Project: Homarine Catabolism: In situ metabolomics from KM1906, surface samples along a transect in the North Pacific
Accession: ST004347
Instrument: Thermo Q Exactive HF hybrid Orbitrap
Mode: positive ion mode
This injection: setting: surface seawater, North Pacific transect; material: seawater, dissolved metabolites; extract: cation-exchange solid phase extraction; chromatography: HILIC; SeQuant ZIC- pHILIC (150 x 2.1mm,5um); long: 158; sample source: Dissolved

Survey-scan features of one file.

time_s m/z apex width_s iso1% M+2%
109 241.144 2.1e4 16 - -
109 192.102 1.9e4 12 - -
110 179.092 6.1e4 5 - -
110 136.076 5.8e4 10 - -
110 274.201 5.5e4 17 - -
110 229.191 4.6e4 10 - -
110 121.101 4.6e4 28 - -
110 166.123 4.0e4 17 - -
110 304.248 3.4e4 29 - -
110 243.207 3.3e4 11 - -
110 232.155 3.2e4 22 - -
110 184.818 3.2e4 6 - -
110 165.102 2.9e4 28 - -
110 194.139 2.8e4 12 - -
110 218.175 2.8e4 12 - -
110 99.081 2.8e4 17 - -
110 208.133 2.8e4 30 - -
110 191.111 2.7e4 8 - -
110 196.133 2.4e4 20 - -
110 179.118 2.2e4 5 - -
110 72.045 2.1e4 14 - -
110 246.243 1.9e4 5 - -
111 346.175 5.8e4 18 - -
111 139.075 5.7e4 12 - -
111 223.154 5.6e4 9 - -
111 324.167 4.2e4 13 - -
111 396.917 3.7e4 30 - -
111 149.096 3.7e4 31 - -
111 227.603 3.4e4 28 - -
111 183.525 3.2e4 8 - -
111 199.049 2.8e4 78 - -
111 147.081 2.5e4 19 - -
111 91.051 2.2e4 28 - -
111 97.992 2.2e4 29 - -
111 399.109 2.0e4 9 - -
111 298.030 1.9e4 5 - -
112 152.128 5.9e4 6 - -
112 302.185 5.5e4 11 - -
112 139.112 5.0e4 18 - -
112 327.202 4.5e4 8 - -
112 159.113 4.2e4 8 - -
112 286.157 3.9e4 10 - -
112 438.379 2.8e4 10 - -
113 158.097 3.5e4 17 - -
113 284.175 2.6e4 18 - -
113 172.076 2.2e4 7 - -
113 278.904 2.2e4 18 - -
113 302.306 1.7e4 9 - -
114 195.092 6.4e4 13 - -
114 298.157 5.7e4 11 - -
114 314.181 4.9e4 7 - -
114 318.028 2.7e4 14 - -
114 325.174 2.6e4 7 - -
114 293.150 2.3e4 4 - -
114 162.985 1.9e4 10 - -
115 162.091 6.1e4 12 - -
115 125.036 4.6e4 5 - -
115 301.178 2.5e4 11 - -
115 267.181 2.2e4 4 - -
115 133.086 1.9e4 5 - -
115 178.986 1.9e4 10 - -
116 156.081 4.9e4 10 - -
116 168.946 3.3e4 26 - -
116 198.128 2.4e4 24 - -
116 157.123 2.3e4 11 - -
117 196.155 6.1e4 6 - -
117 152.107 6.1e4 15 - -
117 220.097 5.7e4 8 - -
117 144.081 4.9e4 10 - -
117 343.215 2.8e4 11 - -
117 120.056 2.7e4 19 - -
117 299.162 2.4e4 12 - -
117 71.069 2.4e4 22 - -
117 136.112 2.4e4 36 - -
117 138.055 2.2e4 11 - -
117 134.097 2.0e4 18 - -
118 125.060 4.1e4 6 - -
118 96.056 3.7e4 10 - -
118 270.155 3.5e4 7 - -
118 285.147 3.4e4 10 - -
118 209.139 3.4e4 7 - -
118 192.160 2.4e4 7 - -
118 120.081 2.1e4 12 - -
118 399.109 2.1e4 6 - -
118 103.076 1.8e4 8 - -
118 150.128 1.7e4 9 - -
118 268.155 1.7e4 8 - -
119 130.065 6.0e4 8 - -
119 168.066 3.3e4 8 - -
119 84.058 3.1e4 16 - -
119 112.087 2.7e4 44 - -
119 81.071 2.4e4 38 - -
119 229.155 2.2e4 8 - -
119 199.144 2.1e4 7 - -
119 137.107 1.9e4 10 - -
119 222.149 1.9e4 8 - -
120 148.076 6.7e4 11 - -
120 125.096 5.2e4 35 - -
120 121.086 3.5e4 6 - -
120 225.110 2.6e4 7 - -
120 296.170 2.5e4 8 - -
120 212.033 2.5e4 23 - -
120 177.102 2.2e4 18 - -
120 250.052 2.2e4 7 - -
120 123.097 2.0e4 4 - -
120 184.038 1.7e4 7 - -
120 297.041 1.5e4 8 - -
121 192.066 1.9e4 4 - -
121 216.067 1.8e4 8 - -
121 208.181 1.8e4 7 - -
121 220.155 2.7e4 7 - -
121 85.065 2.7e4 8 - -
121 157.170 1.9e4 18 - -
121 86.084 1.7e4 15 - -
122 128.107 6.6e4 28 - -
122 223.154 2.1e4 4 - -
123 155.070 3.2e4 12 - -
123 138.085 2.9e4 24 - -
123 453.344 2.5e4 12 - -
123 191.092 2.4e4 5 - -
123 359.209 1.9e4 7 - -
123 292.212 1.8e4 6 - -
124 141.102 2.1e4 4 - -
125 109.076 2.8e4 47 - -
125 181.134 2.7e4 7 - -
125 127.039 2.7e4 4 - -
125 296.141 2.2e4 11 - -
125 339.088 2.1e4 23 - -
125 199.144 2.1e4 6 - -
125 428.276 2.0e4 22 - -
125 197.117 1.9e4 11 - -
125 227.201 1.5e4 7 - -
126 189.114 5.6e4 41 - -
126 344.207 5.3e4 9 - -
126 284.978 4.4e4 8 - -
126 145.076 2.5e4 14 - -
126 192.096 2.4e4 8 - -
126 299.149 2.3e4 6 - -
126 187.127 2.1e4 8 - -
126 183.169 2.0e4 18 - -
126 60.058 1.5e4 9 - -
127 182.139 4.9e4 6 - -
127 183.113 4.7e4 13 - -
127 133.086 4.4e4 6 - -
127 160.133 4.1e4 11 - -
127 115.089 3.0e4 4 - -
127 177.112 2.9e4 8 - -
127 226.053 2.7e4 15 - -
127 207.018 2.3e4 6 - -
127 149.076 2.0e4 5 - -
127 88.051 2.0e4 16 - -
127 262.238 1.5e4 14 - -
128 466.982 5.9e4 7 - -
128 240.181 5.3e4 6 - -
128 134.060 4.1e4 8 - -
128 157.076 4.0e4 9 - -
128 151.087 3.6e4 17 - -
128 445.000 3.6e4 4 - -
128 340.259 2.9e4 5 - -
128 274.212 2.9e4 6 - -
128 173.117 2.8e4 9 - -
128 456.074 2.4e4 7 - -
128 316.165 2.2e4 16 - -
128 243.207 2.1e4 12 - -
128 179.118 2.1e4 16 - -
128 129.091 1.7e4 6 - -
128 213.113 1.6e4 9 - -
128 438.379 1.6e4 8 - -
128 164.071 1.5e4 8 - -
129 143.118 6.1e4 7 - -
129 343.296 5.5e4 33 - -
129 264.115 3.3e4 4 - -
129 184.038 2.6e4 4 - -
129 167.070 1.9e4 8 - -
129 250.086 1.8e4 9 - -
129 709.516 1.8e4 24 - -
130 312.229 3.1e4 15 - -
130 113.079 3.1e4 11 - -
130 475.298 2.2e4 24 - -
131 275.233 6.5e4 7 - -
131 181.026 6.4e4 5 - -
131 160.076 3.4e4 13 - -
131 114.105 2.6e4 42 - -
131 358.234 2.1e4 18 - -
131 340.349 1.9e4 11 - -
132 262.144 3.2e4 12 - -
132 122.060 3.1e4 30 - -
132 161.071 3.1e4 4 - -
132 240.123 2.8e4 8 - -
132 198.053 2.6e4 5 - -
132 123.056 2.5e4 17 - -
132 258.279 1.9e4 14 - -
132 186.185 1.8e4 13 - -
132 167.118 1.8e4 12 - -
133 172.076 5.2e4 6 - -
133 181.097 3.6e4 18 - -
133 197.129 3.3e4 17 - -
133 272.233 2.6e4 4 - -
133 174.969 2.4e4 5 - -
133 172.971 2.2e4 5 - -
